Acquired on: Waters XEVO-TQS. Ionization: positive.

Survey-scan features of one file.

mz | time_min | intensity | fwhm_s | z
107.300 | 16.78 | 1.1e7 | 36 | -
147.390 | 16.79 | 1.0e7 | 15 | -
81.042 | 16.79 | 9.6e6 | 42 | -
174.095 | 16.79 | 8.7e6 | 15 | -
182.100 | 16.81 | 9.6e6 | 30 | -
136.824 | 16.81 | 9.3e6 | 19 | -
137.208 | 16.81 | 9.1e6 | 24 | -
163.016 | 16.81 | 8.4e6 | 8 | -
394.818 | 16.81 | 8.1e6 | 8 | -
113.705 | 16.83 | 1.3e7 | 128 | -
219.113 | 16.83 | 1.1e7 | 11 | -
395.394 | 16.83 | 1.0e7 | 4 | -
134.902 | 16.83 | 8.9e6 | 8 | -
174.159 | 16.83 | 8.5e6 | 15 | -
206.434 | 16.84 | 1.1e7 | 12 | -
256.126 | 16.84 | 8.9e6 | 12 | -
162.824 | 16.84 | 8.9e6 | 8 | -
631.903 | 16.86 | 9.9e6 | 25 | -
391.552 | 16.86 | 9.1e6 | 8 | -
83.220 | 16.86 | 8.7e6 | 31 | -
195.356 | 16.88 | 1.1e7 | 80 | -
195.420 | 16.88 | 1.0e7 | 8 | -
182.036 | 16.88 | 1.0e7 | 9 | -
81.235 | 16.88 | 1.0e7 | 4 | -
193.819 | 16.88 | 1.0e7 | 11 | -
106.852 | 16.88 | 9.7e6 | 13 | -
224.877 | 16.88 | 9.0e6 | 14 | -
137.144 | 16.89 | 1.2e7 | 9 | -
181.908 | 16.89 | 1.1e7 | 10 | -
395.074 | 16.89 | 1.0e7 | 19 | -
135.159 | 16.89 | 9.4e6 | 10 | -
80.786 | 16.89 | 8.8e6 | 7 | -
281.867 | 16.91 | 1.1e7 | 15 | -
82.836 | 16.91 | 1.0e7 | 31 | -
130.356 | 16.91 | 1.0e7 | 8 | -
225.133 | 16.91 | 1.0e7 | 7 | -
224.941 | 16.91 | 1.0e7 | 30 | -
225.197 | 16.91 | 9.4e6 | 5 | -
225.261 | 16.91 | 9.3e6 | 16 | -
85.333 | 16.91 | 9.3e6 | 10 | -
586.063 | 16.93 | 1.1e7 | 6 | -
278.538 | 16.93 | 9.4e6 | 16 | -
182.356 | 16.94 | 1.1e7 | 20 | -
279.562 | 16.94 | 1.1e7 | 8 | -
542.526 | 16.94 | 9.3e6 | 7 | -
136.952 | 16.96 | 1.2e7 | 53 | -
81.107 | 16.96 | 9.7e6 | 12 | -
390.912 | 16.96 | 9.6e6 | 13 | -
149.952 | 16.98 | 1.6e7 | 61 | -
84.757 | 16.98 | 1.1e7 | 40 | -
282.060 | 16.98 | 1.1e7 | 9 | -
83.028 | 16.98 | 1.1e7 | 61 | -
586.127 | 16.98 | 1.1e7 | 11 | -
80.850 | 16.98 | 9.7e6 | 31 | -
106.148 | 16.98 | 9.3e6 | 9 | -
121.582 | 16.98 | 9.0e6 | 9 | -
179.090 | 16.98 | 8.6e6 | 9 | -
129.843 | 16.99 | 1.5e7 | 262 | -
82.964 | 16.99 | 1.1e7 | 32 | -
282.124 | 17.01 | 1.1e7 | 19 | -
391.040 | 17.01 | 1.1e7 | 13 | -
106.916 | 17.03 | 1.1e7 | 44 | -
151.361 | 17.03 | 1.1e7 | 39 | -
435.411 | 17.06 | 1.3e7 | 68 | -
150.016 | 17.08 | 1.7e7 | 54 | -
150.336 | 17.08 | 1.5e7 | 37 | -
150.849 | 17.08 | 1.3e7 | 181 | -
149.632 | 17.08 | 1.2e7 | 21 | -
434.899 | 17.08 | 1.0e7 | 10 | -
315.741 | 17.09 | 1.7e7 | 14 | -
631.839 | 17.09 | 1.4e7 | 80 | -
435.476 | 17.09 | 1.3e7 | 66 | -
428.497 | 17.11 | 1.9e7 | 14 | -
176.785 | 17.11 | 1.5e7 | 27 | -
130.292 | 17.11 | 1.4e7 | 155 | -
316.509 | 17.11 | 1.3e7 | 10 | -
123.375 | 17.11 | 1.2e7 | 128 | -
132.533 | 17.11 | 1.1e7 | 12 | -
428.753 | 17.11 | 1.1e7 | 7 | -
105.956 | 17.11 | 1.1e7 | 12 | -
428.240 | 17.13 | 1.8e7 | 19 | -
428.112 | 17.13 | 1.8e7 | 19 | -
149.696 | 17.13 | 1.6e7 | 46 | -
445.336 | 17.13 | 1.6e7 | 12 | -
428.561 | 17.13 | 1.6e7 | 14 | -
315.997 | 17.13 | 1.5e7 | 15 | -
316.125 | 17.13 | 1.5e7 | 15 | -
315.869 | 17.13 | 1.5e7 | 13 | -
150.272 | 17.13 | 1.5e7 | 122 | -
149.760 | 17.13 | 1.5e7 | 63 | -
316.317 | 17.13 | 1.4e7 | 11 | -
435.155 | 17.13 | 1.3e7 | 68 | -
165.322 | 17.13 | 1.3e7 | 6 | -
586.191 | 17.13 | 1.3e7 | 55 | -
435.027 | 17.13 | 1.2e7 | 50 | -
428.689 | 17.13 | 1.2e7 | 9 | -
225.069 | 17.13 | 9.8e6 | 17 | -
150.080 | 17.14 | 1.9e7 | 59 | -
150.208 | 17.14 | 1.7e7 | 49 | -
315.805 | 17.14 | 1.6e7 | 13 | -
165.001 | 17.14 | 1.6e7 | 22 | -
165.193 | 17.14 | 1.6e7 | 18 | -
164.873 | 17.14 | 1.5e7 | 16 | -
444.952 | 17.14 | 1.5e7 | 12 | -
122.735 | 17.14 | 1.4e7 | 313 | -
165.129 | 17.14 | 1.4e7 | 19 | -
151.297 | 17.14 | 1.3e7 | 49 | -
132.597 | 17.16 | 2.0e7 | 62 | -
444.759 | 17.16 | 2.0e7 | 19 | -
428.369 | 17.16 | 1.9e7 | 17 | -
150.144 | 17.16 | 1.7e7 | 42 | -
316.253 | 17.16 | 1.6e7 | 15 | -
445.016 | 17.16 | 1.5e7 | 9 | -
165.065 | 17.16 | 1.5e7 | 22 | -
445.208 | 17.16 | 1.3e7 | 14 | -
445.528 | 17.16 | 1.2e7 | 9 | -
129.651 | 17.16 | 1.1e7 | 17 | -
428.048 | 17.18 | 2.0e7 | 21 | -
315.677 | 17.18 | 1.9e7 | 17 | -
428.433 | 17.18 | 1.9e7 | 21 | -
444.823 | 17.18 | 1.7e7 | 19 | -
444.888 | 17.18 | 1.6e7 | 18 | -
316.061 | 17.18 | 1.6e7 | 12 | -
316.445 | 17.18 | 1.6e7 | 8 | -
316.189 | 17.18 | 1.5e7 | 21 | -
445.080 | 17.18 | 1.5e7 | 9 | -
316.381 | 17.18 | 1.4e7 | 11 | -
445.144 | 17.18 | 1.4e7 | 12 | -
445.464 | 17.18 | 1.2e7 | 12 | -
631.903 | 17.18 | 1.2e7 | 17 | -
162.952 | 17.18 | 1.1e7 | 9 | -
426.704 | 17.19 | 1.7e7 | 14 | -
165.258 | 17.19 | 1.5e7 | 16 | -
164.937 | 17.19 | 1.4e7 | 23 | -
445.272 | 17.19 | 1.4e7 | 11 | -
83.156 | 17.19 | 1.4e7 | 12 | -
779.472 | 17.19 | 1.4e7 | 29 | -
586.319 | 17.19 | 1.3e7 | 139 | -
79.698 | 17.19 | 1.2e7 | 6 | -
164.745 | 17.19 | 1.2e7 | 12 | -
586.063 | 17.19 | 1.1e7 | 10 | -
428.176 | 17.21 | 1.9e7 | 21 | -
149.888 | 17.21 | 1.7e7 | 60 | -
276.681 | 17.21 | 1.5e7 | 10 | -
271.174 | 17.21 | 1.5e7 | 18 | -
56.705 | 17.21 | 1.5e7 | 34 | -
586.575 | 17.21 | 1.4e7 | 154 | -
120.621 | 17.21 | 1.2e7 | 14 | -
88.536 | 17.23 | 1.4e7 | 158 | -
57.282 | 17.23 | 1.4e7 | 96 | -
94.620 | 17.23 | 1.3e7 | 4 | -
435.540 | 17.23 | 1.2e7 | 56 | -
195.356 | 17.23 | 1.1e7 | 12 | -
149.824 | 17.24 | 1.6e7 | 68 | -
428.625 | 17.24 | 1.6e7 | 13 | -
435.283 | 17.24 | 1.6e7 | 67 | -
271.430 | 17.24 | 1.2e7 | 11 | -
435.604 | 17.24 | 1.2e7 | 27 | -
151.361 | 17.24 | 1.2e7 | 8 | -
270.918 | 17.26 | 1.4e7 | 14 | -
435.219 | 17.26 | 1.3e7 | 71 | -
270.854 | 17.26 | 1.3e7 | 9 | -
271.494 | 17.26 | 1.3e7 | 8 | -
705.592 | 17.28 | 1.5e7 | 29 | -
177.361 | 17.28 | 1.5e7 | 31 | -
629.854 | 17.28 | 1.4e7 | 111 | -
271.046 | 17.28 | 1.3e7 | 19 | -
271.110 | 17.29 | 1.5e7 | 20 | -
271.366 | 17.29 | 1.4e7 | 19 | -
270.982 | 17.29 | 1.3e7 | 17 | -
177.297 | 17.31 | 1.5e7 | 58 | -
779.088 | 17.31 | 1.4e7 | 43 | -
705.656 | 17.31 | 1.4e7 | 11 | -
105.956 | 17.31 | 1.2e7 | 4 | -
778.896 | 17.33 | 1.7e7 | 46 | -
474.404 | 17.33 | 1.7e7 | 13 | -
474.212 | 17.33 | 1.6e7 | 10 | -
282.508 | 17.33 | 1.4e7 | 22 | -
586.511 | 17.33 | 1.3e7 | 196 | -
474.532 | 17.34 | 1.6e7 | 12 | -
779.024 | 17.34 | 1.5e7 | 46 | -
435.091 | 17.34 | 1.5e7 | 71 | -
586.255 | 17.34 | 1.4e7 | 64 | -
85.333 | 17.34 | 1.4e7 | 9 | -
435.348 | 17.34 | 1.4e7 | 74 | -
279.498 | 17.36 | 1.2e7 | 6 | -
527.929 | 17.38 | 1.9e7 | 14 | -
474.020 | 17.38 | 1.6e7 | 8 | -
474.660 | 17.38 | 1.6e7 | 10 | -
779.216 | 17.38 | 1.5e7 | 44 | -
779.408 | 17.38 | 1.5e7 | 29 | -
281.931 | 17.38 | 1.4e7 | 33 | -
498.221 | 17.38 | 1.3e7 | 6 | -
705.720 | 17.38 | 1.2e7 | 12 | -
512.563 | 17.39 | 2.0e7 | 13 | -
240.117 | 17.39 | 1.7e7 | 17 | -
511.987 | 17.39 | 1.7e7 | 12 | -
474.148 | 17.39 | 1.7e7 | 12 | -
511.923 | 17.39 | 1.7e7 | 8 | -
512.627 | 17.39 | 1.7e7 | 11 | -
